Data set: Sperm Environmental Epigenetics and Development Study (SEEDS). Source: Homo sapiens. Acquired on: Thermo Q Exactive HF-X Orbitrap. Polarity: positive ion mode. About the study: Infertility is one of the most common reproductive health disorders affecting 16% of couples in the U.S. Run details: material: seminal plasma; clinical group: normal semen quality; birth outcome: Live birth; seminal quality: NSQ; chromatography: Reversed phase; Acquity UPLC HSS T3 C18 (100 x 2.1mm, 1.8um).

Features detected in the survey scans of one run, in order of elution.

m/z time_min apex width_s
331.190 10.11 1.1e7 7
481.327 10.11 8.3e6 4
273.185 10.11 3.3e6 10
281.190 10.11 1.2e6 9
419.240 10.13 1.2e7 4
387.178 10.13 6.4e6 4
807.411 10.13 3.6e6 7
347.185 10.13 3.3e6 6
646.130 10.13 3.3e6 7
807.160 10.13 2.0e6 7
645.929 10.13 1.5e6 9
463.280 10.16 1.2e7 6
463.230 10.16 5.3e6 6
423.237 10.16 5.0e6 7
359.221 10.16 4.0e6 6
807.662 10.16 3.6e6 6
646.331 10.16 3.4e6 7
387.216 10.16 2.3e6 4
646.532 10.16 2.3e6 9
377.232 10.16 2.1e6 6
313.180 10.16 1.7e6 16
341.211 10.16 1.7e6 6
646.733 10.16 1.6e6 9
237.110 10.16 1.4e6 6
353.232 10.18 2.8e7 8
317.211 10.18 1.8e7 12
335.221 10.18 1.6e7 8
299.200 10.18 1.4e7 10
409.190 10.18 5.8e6 8
263.200 10.18 4.1e6 8
205.122 10.18 3.1e6 6
289.216 10.18 2.0e6 8
121.101 10.18 1.7e6 9
415.206 10.18 1.1e6 9
271.205 10.18 1.0e6 6
500.301 10.21 5.5e6 8
213.110 10.21 1.1e6 14
490.291 10.23 5.5e6 5
207.135 10.23 5.3e6 6
157.084 10.23 2.3e6 25
166.985 10.26 2.5e7 30
196.003 10.26 2.3e7 26
151.005 10.26 1.7e7 25
424.269 10.31 1.3e7 4
465.296 10.31 1.1e7 5
375.214 10.31 7.9e6 5
498.285 10.31 7.7e6 6
511.349 10.31 3.7e6 5
225.110 10.31 1.7e6 6
395.240 10.33 9.2e6 4
432.274 10.33 5.2e6 6
464.264 10.36 2.6e7 4
365.232 10.36 1.9e7 4
347.221 10.36 6.3e6 4
421.189 10.36 5.6e6 6
427.207 10.36 1.4e6 4
406.259 10.36 1.3e6 10
279.174 10.38 2.4e7 5
231.138 10.38 1.3e7 4
255.138 10.38 1.2e7 4
418.143 10.38 7.7e6 7
383.243 10.38 7.5e6 7
269.190 10.38 7.0e6 6
807.411 10.38 6.6e6 7
129.070 10.38 6.4e6 6
91.054 10.38 6.3e6 6
492.307 10.38 6.0e6 9
128.062 10.38 5.5e6 7
195.117 10.38 5.0e6 4
155.085 10.38 4.6e6 4
187.112 10.38 4.1e6 4
131.086 10.38 4.0e6 6
105.070 10.38 3.9e6 7
145.101 10.38 3.9e6 5
237.127 10.38 3.8e6 4
141.070 10.38 3.7e6 7
159.080 10.38 3.5e6 4
115.054 10.38 3.4e6 7
807.160 10.38 3.4e6 6
287.200 10.38 3.4e6 8
169.101 10.38 3.3e6 4
157.065 10.38 3.2e6 6
261.164 10.38 2.6e6 8
161.096 10.38 2.6e6 4
251.179 10.38 2.5e6 5
183.117 10.38 2.5e6 4
159.117 10.38 2.4e6 6
123.080 10.38 2.4e6 7
646.331 10.38 2.3e6 8
189.091 10.38 2.2e6 6
446.139 10.38 2.1e6 7
94.041 10.38 2.1e6 7
201.091 10.38 2.1e6 5
271.169 10.38 1.8e6 6
255.174 10.38 1.8e6 5
450.170 10.38 1.8e6 4
349.200 10.38 1.8e6 6
211.112 10.38 1.7e6 4
427.159 10.38 1.7e6 7
119.086 10.38 1.6e6 6
205.122 10.38 1.6e6 6
439.162 10.38 1.5e6 7
197.096 10.38 1.5e6 5
107.086 10.38 1.5e6 7
273.185 10.38 1.1e6 6
393.156 10.38 1.0e6 5
213.127 10.40 1.9e7 5
739.373 10.40 1.7e7 4
83.300 10.40 1.2e7 5
395.180 10.40 1.1e7 7
405.136 10.40 1.1e7 7
93.298 10.40 9.5e6 5
78.797 10.40 7.3e6 5
185.096 10.40 7.2e6 5
389.172 10.40 7.1e6 5
201.127 10.40 7.1e6 5
93.299 10.40 6.9e6 7
387.125 10.40 6.8e6 7
217.122 10.40 6.7e6 8
171.080 10.40 6.1e6 4
807.662 10.40 5.5e6 7
203.106 10.40 5.5e6 7
173.096 10.40 4.9e6 5
199.112 10.40 4.5e6 5
219.138 10.40 4.3e6 5
171.117 10.40 4.2e6 4
745.390 10.40 4.1e6 5
145.065 10.40 3.7e6 5
241.122 10.40 3.6e6 4
143.086 10.40 3.6e6 7
133.065 10.40 3.6e6 5
370.190 10.40 3.4e6 4
117.070 10.40 3.2e6 5
386.117 10.40 2.9e6 8
223.112 10.40 2.8e6 5
185.132 10.40 2.7e6 5
157.101 10.40 2.6e6 8
215.107 10.40 2.5e6 5
409.132 10.40 2.3e6 7
107.049 10.40 2.2e6 5
181.101 10.40 2.2e6 5
404.138 10.40 2.2e6 7
147.080 10.40 2.2e6 5
436.154 10.40 2.1e6 7
435.169 10.40 2.1e6 7
93.549 10.40 2.0e6 5
153.070 10.40 2.0e6 5
189.127 10.40 1.8e6 5
449.264 10.40 1.7e6 4
109.065 10.40 1.7e6 7
121.065 10.40 1.7e6 7
404.128 10.40 1.6e6 8
229.122 10.40 1.4e6 5
357.224 10.40 1.2e6 5
133.101 10.40 1.1e6 6
646.532 10.43 2.5e6 13
646.130 10.43 1.8e6 10
645.930 10.43 1.6e6 13
434.290 10.45 1.1e6 13
407.265 10.45 1.0e6 16
134.996 10.47 7.6e6 7
436.269 10.47 1.9e6 6
166.985 10.50 2.6e7 16
196.003 10.50 2.3e7 16
173.029 10.50 1.7e7 16
421.256 10.50 5.0e6 5
345.242 10.50 3.0e6 5
241.141 10.50 2.6e6 6
193.120 10.50 2.5e6 7
209.115 10.50 1.7e6 7
194.008 10.50 1.5e6 285
860.633 10.50 1.1e6 20
118.979 10.52 1.9e7 6
151.005 10.52 1.9e7 27
132.958 10.52 1.3e7 46
347.183 10.52 4.4e6 5
237.160 10.52 3.1e6 8
223.157 10.52 2.8e6 8
860.834 10.52 1.5e6 9
164.980 10.52 1.1e6 134
406.259 10.55 4.0e6 6
443.204 10.57 2.5e7 6
403.211 10.57 1.4e7 6
408.274 10.57 1.2e7 6
421.222 10.57 1.2e7 6
236.071 10.57 7.2e6 4
214.090 10.57 5.4e6 4
314.232 10.57 3.7e6 9
389.193 10.57 1.6e6 7
463.280 10.57 1.6e6 6
417.225 10.60 1.5e7 4
359.221 10.60 1.0e7 4
365.232 10.60 8.6e6 6
297.185 10.60 7.4e6 7
246.243 10.60 6.8e6 4
341.211 10.60 5.9e6 4
377.231 10.60 4.4e6 6
349.198 10.60 3.6e6 6
347.221 10.60 2.9e6 7
421.190 10.60 2.8e6 4
465.296 10.60 1.8e6 8
737.050 10.62 1.4e7 4
273.185 10.62 3.1e6 7
247.169 10.62 1.9e6 8
424.269 10.62 1.8e6 7
725.424 10.62 1.6e6 11
291.195 10.62 1.4e6 14
411.235 10.62 1.3e6 6
861.035 10.62 1.2e6 12
257.153 10.64 2.4e7 5
727.440 10.64 2.2e7 5
353.232 10.64 1.9e7 11
391.179 10.64 1.8e7 5
271.205 10.64 1.4e7 5
289.216 10.64 1.4e7 5
394.259 10.64 1.3e7 5
275.164 10.64 1.2e7 5
407.240 10.64 9.5e6 8
423.205 10.64 8.6e6 5
389.141 10.64 7.6e6 5
281.190 10.64 7.3e6 5
420.159 10.64 6.8e6 5
83.804 10.64 6.1e6 5
93.802 10.64 5.3e6 5
347.183 10.64 5.0e6 5
437.185 10.64 4.5e6 5
349.237 10.64 4.4e6 5
271.169 10.64 4.2e6 5
391.188 10.64 4.2e6 5
409.152 10.64 4.1e6 5
201.127 10.64 4.0e6 5
229.159 10.64 3.6e6 5
117.070 10.64 3.6e6 5
391.141 10.64 3.4e6 5
93.803 10.64 3.1e6 5
159.117 10.64 3.0e6 7
131.086 10.64 2.9e6 5
388.133 10.64 2.8e6 5
307.190 10.64 2.5e6 10
115.054 10.64 2.4e6 5
404.279 10.64 2.2e6 4
129.070 10.64 2.0e6 7
385.258 10.64 2.0e6 4
187.112 10.64 1.8e6 5
128.062 10.64 1.7e6 5
305.172 10.64 1.6e6 6
159.081 10.64 1.6e6 7
205.122 10.64 1.5e6 5
215.143 10.64 1.4e6 5
173.096 10.64 1.4e6 8
411.147 10.64 1.3e6 5
145.065 10.64 1.2e6 8
406.154 10.64 1.1e6 4
351.215 10.67 1.3e7 5
275.200 10.67 1.0e7 5
289.180 10.67 2.4e6 13
177.127 10.67 1.8e6 5
422.254 10.69 5.6e6 4
116.984 10.69 1.3e6 78
817.431 10.71 1.4e7 4
419.240 10.71 1.4e7 4
466.280 10.71 6.2e6 4
343.227 10.71 5.7e6 4
406.259 10.71 3.7e6 6
361.237 10.71 3.4e6 4
379.248 10.71 3.3e6 4
225.110 10.71 2.2e6 4
464.264 10.73 3.4e6 4
399.269 10.73 1.4e6 13
367.248 10.76 7.4e6 9
134.997 10.76 7.1e6 10
392.243 10.76 4.8e6 4
423.205 10.76 4.2e6 6
408.275 10.76 2.5e6 7
391.209 10.76 2.5e6 9
486.271 10.78 4.6e6 6
367.209 10.78 1.5e6 7
498.285 10.81 2.1e7 4
271.205 10.81 1.4e7 6
275.164 10.81 1.4e7 4
257.153 10.81 1.2e7 4
407.151 10.81 1.2e7 4
397.196 10.81 1.0e7 4
281.190 10.81 9.5e6 4
289.216 10.81 9.3e6 6
331.226 10.81 8.3e6 6
349.237 10.81 8.3e6 6
445.220 10.81 7.8e6 9
423.237 10.81 6.7e6 9
93.802 10.81 5.5e6 6
404.279 10.81 5.1e6 6
91.054 10.81 4.2e6 6
129.070 10.81 3.7e6 6
420.159 10.81 3.7e6 6
107.049 10.81 3.5e6 6
93.803 10.81 3.3e6 6
201.127 10.81 3.1e6 6
145.101 10.81 2.9e6 6
388.133 10.81 2.9e6 7
406.144 10.81 2.7e6 7
143.086 10.81 2.7e6 6
411.147 10.81 2.7e6 7
128.062 10.81 2.6e6 9
107.086 10.81 2.6e6 6
105.070 10.81 2.4e6 6
131.086 10.81 2.4e6 6
117.070 10.81 2.3e6 6
261.148 10.81 2.3e6 4
243.138 10.81 2.2e6 9
229.159 10.81 2.1e6 7
159.117 10.81 2.0e6 6
147.080 10.81 2.0e6 6
387.216 10.81 2.0e6 6
133.065 10.81 1.9e6 6
389.141 10.81 1.9e6 6
159.080 10.81 1.9e6 6
157.101 10.81 1.9e6 6
145.065 10.81 1.9e6 6
406.154 10.81 1.8e6 7
219.138 10.81 1.7e6 6
115.054 10.81 1.7e6 7
199.112 10.81 1.7e6 6
438.170 10.81 1.7e6 7
205.122 10.81 1.7e6 6
163.112 10.81 1.7e6 10
187.112 10.81 1.6e6 6
177.127 10.81 1.6e6 6
141.070 10.81 1.4e6 7
217.122 10.81 1.4e6 4
169.101 10.81 1.4e6 7
94.041 10.81 1.4e6 6
183.117 10.81 1.2e6 7
119.086 10.81 1.1e6 10
133.101 10.81 1.1e6 6
121.065 10.81 1.1e6 7
424.269 10.83 3.0e6 4
275.200 10.83 2.0e6 6
293.211 10.83 1.8e6 7
319.226 10.83 1.3e6 7
301.141 10.83 1.3e6 6
109.065 10.83 1.2e6 7
466.316 10.83 1.2e6 13
311.221 10.83 1.1e6 9
163.977 10.85 2.4e7 12
134.118 10.85 1.4e7 146
446.290 10.85 5.4e6 10
347.183 10.85 3.4e6 10
406.295 10.85 1.1e6 22
394.259 10.88 3.7e6 6
161.012 10.88 2.5e6 93
448.306 10.88 1.6e6 18
83.022 10.88 1.2e6 33
407.240 10.90 1.1e7 6
500.301 10.90 8.0e6 9
393.225 10.90 5.1e6 5
405.225 10.90 4.5e6 5
442.226 10.90 3.6e6 6
241.141 10.93 3.3e6 8
209.115 10.93 1.9e6 8
447.322 10.93 1.7e6 5
187.133 10.93 1.6e6 9
349.198 10.96 2.4e7 5
419.240 10.96 1.7e7 6
309.206 10.96 9.3e6 8
361.237 10.96 8.3e6 6
291.195 10.96 6.6e6 6
343.227 10.96 6.2e6 6
273.185 10.96 6.2e6 6
379.248 10.96 4.7e6 5
325.216 10.96 2.7e6 5
435.205 10.96 2.2e6 5
422.290 10.96 1.5e6 11
134.118 10.98 1.4e7 8
391.179 10.98 2.6e6 6
161.981 10.98 1.6e6 224
420.274 10.98 1.2e6 11
163.977 11.01 2.5e7 59
118.979 11.01 1.9e7 11
132.958 11.01 1.1e7 77
268.188 11.01 2.8e6 6
139.055 11.01 2.2e6 119
214.180 11.01 1.8e6 6
406.259 11.01 1.7e6 6
236.162 11.01 1.7e6 6
407.267 11.01 1.6e6 6
127.035 11.03 5.7e6 107
179.104 11.06 3.2e6 6
421.256 11.06 2.7e6 8
139.112 11.06 2.1e6 161
480.275 11.06 2.1e6 8
163.112 11.09 1.5e6 5
197.115 11.11 1.3e7 5
261.110 11.11 6.8e6 6
157.122 11.11 2.9e6 8
168.008 11.11 1.6e6 107
422.278 11.11 1.1e6 15
273.185 11.14 6.4e6 6
291.195 11.14 3.6e6 6
350.202 11.14 1.7e6 6
307.190 11.16 2.1e7 5
